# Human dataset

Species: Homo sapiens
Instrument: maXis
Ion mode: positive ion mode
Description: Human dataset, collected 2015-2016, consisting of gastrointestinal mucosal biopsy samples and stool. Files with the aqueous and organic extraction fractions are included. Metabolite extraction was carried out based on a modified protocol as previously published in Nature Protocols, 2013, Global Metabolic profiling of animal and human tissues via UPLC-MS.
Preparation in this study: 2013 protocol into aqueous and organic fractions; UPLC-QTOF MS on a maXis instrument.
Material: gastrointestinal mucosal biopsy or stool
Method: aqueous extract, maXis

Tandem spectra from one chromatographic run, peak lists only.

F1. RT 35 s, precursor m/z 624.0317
BEGIN PEAKS
(622.029, 999)
(540.005, 114)
(477.989, 45)
(558.014, 45)
(475.992, 26)
(393.970, 25)
(455.985, 23)
(624.032, 21)
END PEAKS

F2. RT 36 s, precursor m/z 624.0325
BEGIN PEAKS
(622.029, 999)
(540.004, 113)
(477.987, 42)
(558.015, 34)
(475.991, 29)
(455.986, 25)
(393.969, 24)
(624.031, 24)
END PEAKS

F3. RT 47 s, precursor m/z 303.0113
BEGIN PEAKS
(186.089, 999)
(185.080, 528)
(221.057, 449)
(108.067, 277)
(223.054, 218)
(222.059, 116)
(187.092, 114)
(107.058, 99)
(204.032, 98)
(206.028, 87)
END PEAKS

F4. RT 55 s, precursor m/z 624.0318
BEGIN PEAKS
(622.029, 999)
(540.004, 114)
(477.987, 47)
(558.015, 40)
(475.991, 27)
(393.968, 26)
(455.986, 24)
(415.970, 22)
(624.031, 21)
(413.975, 21)
END PEAKS

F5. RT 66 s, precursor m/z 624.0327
BEGIN PEAKS
(622.028, 999)
(540.005, 122)
(477.987, 50)
(558.015, 42)
(475.990, 33)
(393.969, 32)
(455.986, 31)
(624.031, 24)
END PEAKS

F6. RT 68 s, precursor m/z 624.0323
BEGIN PEAKS
(622.029, 999)
(540.004, 133)
(477.988, 55)
(558.014, 46)
(475.992, 35)
(393.969, 31)
(455.986, 29)
(331.953, 23)
(413.975, 21)
END PEAKS

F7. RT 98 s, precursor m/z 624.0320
BEGIN PEAKS
(622.029, 999)
(540.005, 118)
(477.987, 52)
(558.014, 41)
(455.985, 30)
(475.991, 28)
(393.969, 28)
(624.031, 22)
END PEAKS

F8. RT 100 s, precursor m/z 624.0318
BEGIN PEAKS
(622.029, 999)
(540.004, 115)
(477.987, 47)
(558.015, 36)
(393.969, 30)
(475.993, 29)
(455.986, 25)
(624.032, 21)
END PEAKS

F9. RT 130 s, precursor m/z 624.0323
BEGIN PEAKS
(622.029, 999)
(540.004, 120)
(477.988, 46)
(558.015, 40)
(393.969, 31)
(475.992, 28)
(455.986, 23)
(413.976, 20)
END PEAKS

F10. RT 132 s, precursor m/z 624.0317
BEGIN PEAKS
(622.029, 999)
(540.005, 129)
(477.987, 49)
(558.014, 38)
(393.969, 34)
(475.992, 29)
(455.985, 29)
(624.032, 25)
END PEAKS

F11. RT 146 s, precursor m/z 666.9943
BEGIN PEAKS
(622.028, 999)
(623.031, 129)
(539.997, 114)
(624.032, 57)
(136.060, 46)
(622.116, 46)
(602.015, 45)
(603.028, 40)
(541.004, 34)
(655.761, 33)
END PEAKS

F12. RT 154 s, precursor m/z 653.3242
BEGIN PEAKS
(653.322, 999)
(120.079, 441)
(259.105, 285)
(158.094, 240)
(360.188, 223)
(259.137, 202)
(175.119, 194)
(272.162, 186)
(133.097, 154)
(235.107, 152)
END PEAKS

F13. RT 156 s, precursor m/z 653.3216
BEGIN PEAKS
(653.324, 999)
(120.079, 254)
(259.137, 220)
(136.064, 174)
(259.105, 135)
(157.109, 133)
(360.160, 127)
(152.060, 120)
(231.119, 119)
(603.852, 109)
END PEAKS

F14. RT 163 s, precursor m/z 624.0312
BEGIN PEAKS
(622.029, 999)
(540.005, 112)
(477.988, 44)
(558.014, 35)
(393.969, 27)
(624.031, 25)
(475.992, 24)
(455.986, 23)
END PEAKS

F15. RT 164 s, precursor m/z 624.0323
BEGIN PEAKS
(622.029, 999)
(540.004, 107)
(477.988, 46)
(558.015, 38)
(393.969, 33)
(455.986, 26)
(475.991, 25)
(624.032, 23)
(413.976, 20)
END PEAKS

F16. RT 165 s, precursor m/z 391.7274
BEGIN PEAKS
(136.061, 999)
(110.070, 575)
(127.085, 467)
(224.114, 273)
(235.117, 269)
(216.077, 265)
(329.174, 237)
(347.179, 237)
(277.130, 230)
(327.165, 222)
END PEAKS

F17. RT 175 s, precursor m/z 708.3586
BEGIN PEAKS
(129.100, 999)
(106.051, 537)
(198.125, 427)
(216.137, 389)
(313.186, 383)
(226.116, 372)
(314.187, 340)
(130.104, 323)
(442.234, 318)
(571.320, 307)
END PEAKS

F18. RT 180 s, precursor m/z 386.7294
BEGIN PEAKS
(129.065, 999)
(147.113, 794)
(130.085, 498)
(240.096, 470)
(260.195, 374)
(129.102, 338)
(185.127, 331)
(197.127, 296)
(308.157, 279)
(296.160, 277)
END PEAKS

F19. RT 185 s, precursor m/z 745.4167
BEGIN PEAKS
(745.416, 999)
(253.161, 172)
(129.098, 97)
(622.029, 97)
(399.230, 86)
(382.202, 80)
(185.092, 76)
(371.237, 73)
(136.067, 72)
(296.196, 71)
END PEAKS

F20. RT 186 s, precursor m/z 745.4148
BEGIN PEAKS
(745.418, 999)
(602.014, 259)
(244.125, 241)
(542.837, 238)
(705.972, 223)
(507.273, 210)
(600.979, 205)
(201.128, 202)
(139.074, 194)
(183.088, 194)
END PEAKS

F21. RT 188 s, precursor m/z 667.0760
BEGIN PEAKS
(622.028, 999)
(129.101, 800)
(110.070, 272)
(368.117, 185)
(242.186, 176)
(623.032, 160)
(173.127, 152)
(261.140, 150)
(480.244, 120)
(130.103, 98)
END PEAKS

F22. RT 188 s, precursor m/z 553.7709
BEGIN PEAKS
(129.101, 999)
(472.268, 444)
(227.067, 337)
(243.097, 317)
(171.108, 290)
(136.058, 247)
(147.112, 247)
(155.082, 247)
(385.179, 242)
(245.077, 240)
END PEAKS

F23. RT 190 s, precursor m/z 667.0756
BEGIN PEAKS
(622.028, 999)
(129.102, 227)
(623.026, 151)
(110.070, 148)
(540.005, 109)
(564.807, 78)
(173.123, 78)
(129.066, 74)
(148.059, 72)
(510.219, 68)
END PEAKS

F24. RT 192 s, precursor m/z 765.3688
BEGIN PEAKS
(110.070, 999)
(765.371, 733)
(436.223, 593)
(209.101, 574)
(337.195, 559)
(365.192, 525)
(652.309, 430)
(266.123, 412)
(175.118, 368)
(181.108, 341)
END PEAKS

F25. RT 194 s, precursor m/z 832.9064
BEGIN PEAKS
(814.393, 999)
(832.906, 543)
(268.165, 494)
(155.080, 465)
(367.231, 433)
(482.260, 337)
(491.245, 293)
(622.023, 267)
(815.391, 267)
(569.294, 238)
END PEAKS

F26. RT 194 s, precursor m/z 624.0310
BEGIN PEAKS
(622.029, 999)
(540.005, 120)
(477.988, 56)
(558.014, 43)
(393.968, 33)
(475.992, 31)
(455.986, 30)
(624.031, 25)
(413.974, 25)
END PEAKS

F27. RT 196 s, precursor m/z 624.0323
BEGIN PEAKS
(622.029, 999)
(540.005, 121)
(477.988, 44)
(558.014, 40)
(393.969, 31)
(475.992, 29)
(413.976, 26)
(455.985, 24)
(331.952, 20)
END PEAKS

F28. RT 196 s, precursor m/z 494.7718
BEGIN PEAKS
(173.128, 999)
(110.070, 258)
(120.080, 243)
(136.075, 234)
(201.121, 218)
(129.102, 193)
(185.133, 190)
(141.100, 172)
(304.160, 153)
(415.094, 152)
END PEAKS

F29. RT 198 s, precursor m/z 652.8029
BEGIN PEAKS
(129.100, 999)
(226.116, 365)
(544.203, 297)
(244.124, 276)
(147.113, 254)
(344.126, 238)
(213.088, 219)
(136.061, 203)
(276.154, 191)
(181.097, 187)
END PEAKS

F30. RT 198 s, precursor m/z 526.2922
BEGIN PEAKS
(244.164, 999)
(221.091, 708)
(189.088, 701)
(129.100, 491)
(193.096, 475)
(110.070, 358)
(217.079, 355)
(116.067, 346)
(147.111, 305)
(507.302, 298)
END PEAKS

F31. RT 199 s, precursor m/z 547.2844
BEGIN PEAKS
(155.080, 999)
(129.101, 399)
(343.195, 362)
(547.288, 328)
(130.048, 296)
(359.169, 266)
(172.106, 264)
(226.156, 253)
(212.102, 247)
(254.141, 242)
END PEAKS

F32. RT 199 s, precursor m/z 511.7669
BEGIN PEAKS
(136.074, 999)
(175.117, 359)
(288.200, 244)
(185.091, 231)
(401.282, 225)
(229.089, 215)
(231.093, 192)
(184.068, 160)
(498.304, 156)
(225.097, 138)
END PEAKS

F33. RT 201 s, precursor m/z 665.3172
BEGIN PEAKS
(622.027, 999)
(129.102, 640)
(136.075, 505)
(533.228, 177)
(223.104, 157)
(110.070, 155)
(169.136, 155)
(231.123, 150)
(628.340, 106)
(185.090, 104)
END PEAKS

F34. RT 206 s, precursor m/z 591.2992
BEGIN PEAKS
(307.001, 999)
(308.999, 269)
(110.069, 137)
(308.005, 117)
(129.102, 61)
(428.214, 59)
(156.008, 58)
(185.165, 47)
(212.138, 45)
(226.113, 42)
END PEAKS

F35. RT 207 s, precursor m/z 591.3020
BEGIN PEAKS
(307.001, 999)
(308.998, 441)
(129.100, 142)
(110.070, 92)
(428.212, 85)
(156.014, 84)
(309.996, 73)
(308.005, 69)
(325.015, 68)
(217.077, 64)
END PEAKS

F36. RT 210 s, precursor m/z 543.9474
BEGIN PEAKS
(226.154, 999)
(213.086, 782)
(284.122, 755)
(129.101, 512)
(116.067, 431)
(246.183, 331)
(145.062, 310)
(185.092, 275)
(285.127, 273)
(472.326, 273)
END PEAKS

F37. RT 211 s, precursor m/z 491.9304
BEGIN PEAKS
(244.165, 999)
(129.101, 668)
(414.233, 285)
(283.137, 254)
(147.112, 247)
(290.097, 227)
(370.170, 198)
(226.155, 169)
(245.167, 166)
(157.059, 162)
END PEAKS

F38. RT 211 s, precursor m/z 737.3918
BEGIN PEAKS
(244.165, 999)
(129.101, 774)
(414.231, 585)
(737.394, 364)
(283.138, 263)
(301.150, 260)
(396.224, 243)
(226.151, 220)
(245.169, 216)
(147.112, 185)
END PEAKS

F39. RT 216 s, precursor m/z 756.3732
BEGIN PEAKS
(129.101, 999)
(756.371, 381)
(230.148, 306)
(245.077, 291)
(424.215, 265)
(114.053, 260)
(358.122, 250)
(102.055, 244)
(243.096, 205)
(244.129, 182)
END PEAKS

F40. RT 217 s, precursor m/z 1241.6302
BEGIN PEAKS
(1241.628, 999)
(129.102, 874)
(226.117, 495)
(244.128, 438)
(355.160, 216)
(619.299, 135)
(344.123, 125)
(373.181, 107)
(1215.610, 96)
(130.105, 92)
END PEAKS

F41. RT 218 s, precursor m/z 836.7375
BEGIN PEAKS
(129.101, 999)
(226.117, 253)
(213.087, 217)
(244.129, 204)
(198.123, 164)
(183.146, 137)
(240.133, 133)
(209.091, 122)
(585.250, 114)
(216.134, 112)
END PEAKS

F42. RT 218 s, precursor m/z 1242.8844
BEGIN PEAKS
(129.101, 999)
(1241.379, 479)
(226.119, 259)
(1241.138, 220)
(244.129, 216)
(130.105, 187)
(355.162, 157)
(936.484, 143)
(1215.859, 127)
(213.087, 117)
END PEAKS

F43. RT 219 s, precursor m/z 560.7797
BEGIN PEAKS
(129.101, 999)
(230.148, 711)
(199.068, 641)
(274.213, 525)
(219.081, 516)
(245.075, 502)
(104.052, 470)
(114.052, 447)
(358.121, 398)
(247.074, 381)
END PEAKS

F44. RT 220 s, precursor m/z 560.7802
BEGIN PEAKS
(129.101, 999)
(102.054, 672)
(230.148, 587)
(243.098, 554)
(245.076, 423)
(173.127, 361)
(171.077, 305)
(402.304, 304)
(155.079, 255)
(219.078, 254)
END PEAKS

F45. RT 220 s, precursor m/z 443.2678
BEGIN PEAKS
(129.101, 999)
(262.139, 508)
(143.116, 417)
(173.128, 383)
(140.070, 383)
(184.108, 315)
(147.112, 303)
(185.090, 292)
(212.101, 281)
(242.186, 277)
END PEAKS

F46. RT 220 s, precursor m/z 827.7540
BEGIN PEAKS
(129.101, 999)
(244.127, 258)
(226.118, 253)
(213.086, 179)
(313.185, 154)
(240.133, 138)
(183.149, 127)
(130.103, 118)
(102.055, 109)
(211.143, 109)
END PEAKS

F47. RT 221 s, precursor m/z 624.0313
BEGIN PEAKS
(622.029, 999)
(540.005, 114)
(477.988, 47)
(558.015, 38)
(393.969, 32)
(475.992, 27)
(624.033, 26)
(455.987, 24)
(413.975, 20)
END PEAKS

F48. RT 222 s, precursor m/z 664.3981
BEGIN PEAKS
(622.026, 999)
(173.125, 151)
(623.028, 143)
(130.087, 132)
(554.149, 129)
(185.092, 122)
(184.105, 109)
(419.219, 105)
(175.118, 99)
(228.132, 92)
END PEAKS

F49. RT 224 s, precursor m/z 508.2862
BEGIN PEAKS
(187.107, 999)
(257.125, 237)
(186.086, 234)
(127.084, 206)
(333.195, 163)
(110.070, 159)
(159.092, 152)
(142.088, 151)
(130.084, 145)
(147.113, 141)
END PEAKS

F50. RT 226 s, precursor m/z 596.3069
BEGIN PEAKS
(129.101, 999)
(510.277, 642)
(130.050, 339)
(159.090, 336)
(226.125, 331)
(284.121, 326)
(136.074, 308)
(147.074, 295)
(240.135, 288)
(155.080, 282)
END PEAKS

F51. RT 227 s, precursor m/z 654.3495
BEGIN PEAKS
(129.101, 999)
(110.070, 490)
(249.095, 253)
(102.053, 233)
(242.182, 233)
(572.313, 231)
(116.073, 222)
(183.150, 181)
(506.198, 173)
(267.111, 172)
END PEAKS

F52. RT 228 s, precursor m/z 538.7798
BEGIN PEAKS
(129.101, 999)
(226.118, 345)
(391.199, 200)
(244.127, 196)
(260.197, 151)
(215.137, 139)
(240.132, 132)
(120.079, 123)
(104.051, 122)
(147.111, 115)
END PEAKS

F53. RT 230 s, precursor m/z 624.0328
BEGIN PEAKS
(622.029, 999)
(540.004, 134)
(477.988, 57)
(393.969, 41)
(558.014, 37)
(475.993, 28)
(413.975, 25)
(455.985, 25)
(624.031, 21)
END PEAKS

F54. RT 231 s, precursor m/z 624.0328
BEGIN PEAKS
(622.029, 999)
(540.005, 125)
(477.988, 48)
(558.015, 42)
(393.969, 32)
(475.993, 31)
(455.986, 24)
(413.976, 23)
END PEAKS

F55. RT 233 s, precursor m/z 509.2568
BEGIN PEAKS
(129.101, 999)
(245.074, 484)
(161.125, 410)
(219.080, 410)
(144.102, 352)
(199.071, 336)
(102.052, 326)
(110.071, 320)
(227.064, 313)
(104.052, 256)
END PEAKS

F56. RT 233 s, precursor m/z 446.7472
BEGIN PEAKS
(136.074, 999)
(239.150, 660)
(350.181, 503)
(188.070, 451)
(250.117, 380)
(201.123, 347)
(256.178, 325)
(274.184, 321)
(147.041, 314)
(115.085, 298)
END PEAKS

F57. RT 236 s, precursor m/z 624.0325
BEGIN PEAKS
(622.029, 999)
(540.005, 107)
(477.988, 41)
(558.015, 37)
(393.970, 35)
(455.986, 27)
(475.992, 27)
(624.031, 26)
(415.971, 25)
END PEAKS

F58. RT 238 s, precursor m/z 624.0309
BEGIN PEAKS
(622.029, 999)
(540.005, 120)
(477.988, 46)
(558.014, 42)
(475.992, 33)
(393.969, 30)
(624.031, 25)
(455.987, 24)
(415.972, 22)
(413.976, 22)
END PEAKS

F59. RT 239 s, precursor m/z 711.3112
BEGIN PEAKS
(120.080, 999)
(129.102, 655)
(201.122, 592)
(173.127, 233)
(288.132, 221)
(212.101, 208)
(110.069, 201)
(130.105, 201)
(155.080, 182)
(169.095, 180)
END PEAKS

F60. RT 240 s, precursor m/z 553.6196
BEGIN PEAKS
(147.075, 999)
(225.098, 949)
(143.117, 803)
(130.048, 762)
(110.072, 604)
(167.094, 516)
(197.100, 463)
(120.079, 449)
(227.099, 438)
(213.085, 431)
END PEAKS

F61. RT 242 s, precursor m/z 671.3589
BEGIN PEAKS
(516.257, 999)
(204.134, 688)
(457.276, 681)
(657.391, 654)
(197.126, 474)
(427.256, 419)
(169.133, 403)
(604.322, 403)
(254.150, 387)
(155.079, 370)
END PEAKS

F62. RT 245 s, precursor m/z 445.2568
BEGIN PEAKS
(143.080, 999)
(129.101, 860)
(223.153, 814)
(191.082, 767)
(110.070, 765)
(213.085, 746)
(185.091, 677)
(366.178, 470)
(155.081, 461)
(201.122, 447)
END PEAKS

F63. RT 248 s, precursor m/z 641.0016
BEGIN PEAKS
(129.102, 999)
(602.025, 462)
(183.147, 379)
(110.072, 376)
(136.078, 309)
(206.129, 304)
(169.136, 280)
(215.136, 267)
(227.103, 244)
(333.224, 241)
END PEAKS

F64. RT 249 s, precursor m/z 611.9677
BEGIN PEAKS
(237.122, 999)
(235.117, 367)
(110.070, 251)
(265.117, 223)
(136.075, 213)
(166.061, 172)
(238.128, 146)
(120.079, 145)
(192.099, 128)
(129.101, 117)
END PEAKS

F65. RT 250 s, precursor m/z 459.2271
BEGIN PEAKS
(110.071, 999)
(136.075, 647)
(120.080, 606)
(237.123, 454)
(235.116, 383)
(257.138, 274)
(283.141, 269)
(166.061, 247)
(207.122, 231)
(285.136, 214)
END PEAKS

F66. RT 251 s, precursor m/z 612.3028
BEGIN PEAKS
(237.122, 999)
(129.102, 642)
(110.069, 572)
(120.079, 460)
(136.075, 374)
(213.086, 349)
(381.183, 340)
(130.084, 317)
(183.111, 258)
(312.160, 251)
END PEAKS

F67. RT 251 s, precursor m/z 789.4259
BEGIN PEAKS
(789.428, 999)
(110.070, 349)
(226.119, 303)
(270.146, 300)
(446.713, 288)
(136.076, 285)
(215.141, 280)
(217.128, 277)
(132.099, 270)
(212.142, 270)
END PEAKS

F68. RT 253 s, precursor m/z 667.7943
BEGIN PEAKS
(622.028, 999)
(623.028, 383)
(540.000, 187)
(120.079, 172)
(129.101, 164)
(166.085, 150)
(136.075, 136)
(143.114, 136)
(201.148, 123)
(110.072, 105)
END PEAKS

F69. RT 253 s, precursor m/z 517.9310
BEGIN PEAKS
(129.101, 999)
(246.181, 466)
(215.101, 451)
(226.154, 431)
(302.128, 425)
(201.122, 390)
(110.070, 384)
(212.137, 375)
(216.134, 358)
(187.109, 354)
END PEAKS

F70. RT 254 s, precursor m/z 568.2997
BEGIN PEAKS
(136.075, 999)
(226.153, 571)
(237.132, 419)
(159.074, 309)
(129.100, 305)
(217.076, 214)
(471.325, 214)
(171.109, 206)
(189.087, 198)
(186.119, 195)
END PEAKS

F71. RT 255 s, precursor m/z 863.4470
BEGIN PEAKS
(173.128, 999)
(201.122, 934)
(272.160, 599)
(183.149, 385)
(373.206, 377)
(243.109, 303)
(325.184, 301)
(453.244, 298)
(211.144, 269)
(342.211, 229)
END PEAKS

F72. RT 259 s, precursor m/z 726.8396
BEGIN PEAKS
(129.102, 999)
(226.118, 639)
(240.132, 409)
(726.844, 320)
(120.079, 297)
(294.180, 231)
(544.210, 227)
(251.145, 225)
(213.081, 211)
(110.072, 206)
END PEAKS

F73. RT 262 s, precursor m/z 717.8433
BEGIN PEAKS
(177.101, 999)
(205.096, 824)
(120.080, 815)
(372.151, 650)
(262.119, 493)
(129.101, 406)
(110.070, 308)
(354.141, 302)
(381.187, 245)
(206.100, 237)
END PEAKS

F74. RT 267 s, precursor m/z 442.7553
BEGIN PEAKS
(201.122, 999)
(213.085, 601)
(129.100, 464)
(143.080, 400)
(200.137, 382)
(343.158, 306)
(183.113, 296)
(226.155, 273)
(155.079, 254)
(244.168, 224)
END PEAKS

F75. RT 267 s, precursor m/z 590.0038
BEGIN PEAKS
(213.086, 999)
(129.101, 656)
(226.153, 498)
(187.106, 449)
(246.178, 431)
(201.123, 395)
(143.081, 288)
(229.115, 277)
(441.201, 275)
(155.082, 259)
END PEAKS

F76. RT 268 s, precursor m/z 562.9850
BEGIN PEAKS
(129.101, 999)
(183.148, 340)
(262.139, 325)
(110.071, 305)
(240.134, 300)
(147.112, 274)
(372.189, 266)
(496.238, 254)
(233.161, 235)
(120.080, 229)
END PEAKS

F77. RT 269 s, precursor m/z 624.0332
BEGIN PEAKS
(622.029, 999)
(540.005, 127)
(477.988, 49)
(558.015, 38)
(393.970, 29)
(455.985, 27)
(475.991, 26)
(624.033, 25)
END PEAKS

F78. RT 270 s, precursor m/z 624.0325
BEGIN PEAKS
(622.029, 999)
(540.004, 113)
(477.989, 51)
(558.015, 43)
(475.992, 31)
(393.970, 30)
(415.970, 26)
(455.984, 26)
(624.030, 22)
(413.976, 20)
END PEAKS

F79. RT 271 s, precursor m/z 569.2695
BEGIN PEAKS
(237.122, 999)
(110.070, 919)
(136.074, 556)
(120.078, 453)
(235.118, 427)
(265.116, 298)
(228.133, 264)
(201.122, 214)
(238.126, 201)
(400.162, 192)
END PEAKS

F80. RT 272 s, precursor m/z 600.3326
BEGIN PEAKS
(129.101, 999)
(213.085, 558)
(201.125, 432)
(120.080, 424)
(147.112, 368)
(110.070, 339)
(242.150, 321)
(115.084, 292)
(136.077, 273)
(495.748, 271)
END PEAKS

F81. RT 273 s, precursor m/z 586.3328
BEGIN PEAKS
(129.101, 999)
(229.116, 746)
(201.124, 732)
(173.125, 645)
(213.085, 505)
(297.155, 384)
(183.111, 371)
(558.012, 328)
(185.091, 324)
(110.069, 317)
END PEAKS

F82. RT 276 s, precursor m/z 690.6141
BEGIN PEAKS
(129.102, 999)
(136.077, 481)
(173.125, 405)
(213.086, 316)
(499.994, 290)
(175.116, 289)
(226.153, 289)
(293.169, 272)
(169.095, 268)
(327.170, 265)
END PEAKS

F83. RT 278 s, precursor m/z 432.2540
BEGIN PEAKS
(129.101, 999)
(183.148, 749)
(104.054, 669)
(211.145, 599)
(136.075, 530)
(222.093, 464)
(342.238, 425)
(267.116, 420)
(423.205, 251)
(302.149, 242)
END PEAKS

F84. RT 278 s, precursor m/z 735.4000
BEGIN PEAKS
(129.102, 999)
(110.072, 422)
(169.099, 398)
(195.113, 396)
(101.069, 315)
(130.067, 250)
(130.103, 250)
(197.128, 246)
(725.402, 229)
(167.083, 227)
END PEAKS

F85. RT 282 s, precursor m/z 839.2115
BEGIN PEAKS
(298.176, 999)
(185.090, 809)
(129.100, 475)
(185.165, 463)
(157.098, 458)
(397.242, 439)
(369.250, 372)
(243.137, 359)
(201.123, 346)
(197.131, 330)
END PEAKS

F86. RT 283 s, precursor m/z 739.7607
BEGIN PEAKS
(568.343, 999)
(256.162, 644)
(229.104, 304)
(569.342, 304)
(157.097, 296)
(226.151, 272)
(471.290, 270)
(243.131, 266)
(254.148, 261)
(129.101, 256)
END PEAKS

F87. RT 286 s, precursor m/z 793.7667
BEGIN PEAKS
(211.143, 999)
(129.102, 548)
(183.150, 533)
(310.211, 430)
(212.102, 345)
(510.326, 332)
(707.378, 316)
(201.121, 289)
(298.173, 284)
(185.164, 281)
END PEAKS

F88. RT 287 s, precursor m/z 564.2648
BEGIN PEAKS
(237.123, 999)
(136.075, 427)
(192.100, 350)
(129.101, 326)
(235.118, 295)
(257.138, 251)
(120.077, 248)
(265.121, 230)
(400.161, 217)
(238.123, 195)
END PEAKS

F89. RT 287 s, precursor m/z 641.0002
BEGIN PEAKS
(129.100, 999)
(155.080, 366)
(110.071, 302)
(167.084, 243)
(312.154, 237)
(127.085, 216)
(120.079, 214)
(213.091, 214)
(173.129, 212)
(186.094, 210)
END PEAKS

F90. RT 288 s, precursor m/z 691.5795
BEGIN PEAKS
(159.091, 999)
(120.079, 829)
(187.106, 829)
(170.060, 821)
(110.071, 543)
(234.127, 506)
(306.159, 450)
(330.129, 426)
(235.107, 399)
(215.104, 388)
END PEAKS

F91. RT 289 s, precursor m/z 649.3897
BEGIN PEAKS
(284.198, 999)
(129.101, 373)
(199.180, 269)
(185.130, 260)
(253.115, 249)
(143.083, 229)
(284.123, 222)
(171.112, 213)
(227.173, 210)
(136.075, 200)
END PEAKS

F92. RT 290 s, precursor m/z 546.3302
BEGIN PEAKS
(129.102, 999)
(260.195, 485)
(242.186, 243)
(546.330, 240)
(243.169, 193)
(130.103, 190)
(185.088, 189)
(147.113, 177)
(213.085, 166)
(146.060, 161)
END PEAKS

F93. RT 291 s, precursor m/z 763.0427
BEGIN PEAKS
(129.101, 999)
(120.080, 792)
(213.086, 524)
(136.073, 516)
(226.152, 405)
(267.148, 357)
(284.124, 354)
(201.121, 342)
(268.149, 338)
(295.144, 326)
END PEAKS

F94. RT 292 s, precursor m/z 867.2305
BEGIN PEAKS
(211.142, 999)
(183.148, 616)
(310.211, 370)
(298.176, 362)
(129.102, 321)
(215.137, 305)
(110.071, 287)
(243.132, 259)
(833.797, 185)
(201.122, 184)
END PEAKS

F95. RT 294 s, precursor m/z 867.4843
BEGIN PEAKS
(310.210, 999)
(211.144, 962)
(213.158, 750)
(298.172, 637)
(183.151, 609)
(212.103, 607)
(129.102, 562)
(243.132, 523)
(184.151, 518)
(510.335, 511)
END PEAKS

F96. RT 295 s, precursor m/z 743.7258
BEGIN PEAKS
(659.345, 999)
(159.087, 984)
(412.217, 602)
(359.188, 599)
(129.102, 418)
(341.186, 378)
(602.326, 359)
(313.153, 345)
(660.344, 345)
(244.096, 315)
END PEAKS

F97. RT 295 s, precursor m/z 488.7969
BEGIN PEAKS
(169.133, 999)
(217.136, 800)
(129.101, 786)
(183.150, 441)
(211.141, 429)
(292.163, 379)
(342.234, 318)
(136.074, 297)
(132.102, 290)
(184.148, 251)
END PEAKS

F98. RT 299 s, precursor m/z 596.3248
BEGIN PEAKS
(201.122, 999)
(229.116, 359)
(129.101, 289)
(183.112, 280)
(185.092, 246)
(157.096, 220)
(167.081, 218)
(173.127, 196)
(404.247, 181)
(258.143, 141)
END PEAKS

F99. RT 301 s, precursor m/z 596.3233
BEGIN PEAKS
(201.122, 999)
(185.088, 474)
(229.119, 423)
(183.110, 391)
(258.141, 349)
(513.268, 344)
(173.126, 338)
(147.110, 295)
(404.249, 292)
(276.153, 246)
END PEAKS

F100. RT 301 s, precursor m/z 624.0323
BEGIN PEAKS
(622.029, 999)
(540.005, 115)
(477.987, 47)
(558.015, 37)
(475.991, 25)
(393.969, 24)
(413.975, 21)
(624.032, 21)
(455.986, 21)
(541.008, 20)
END PEAKS
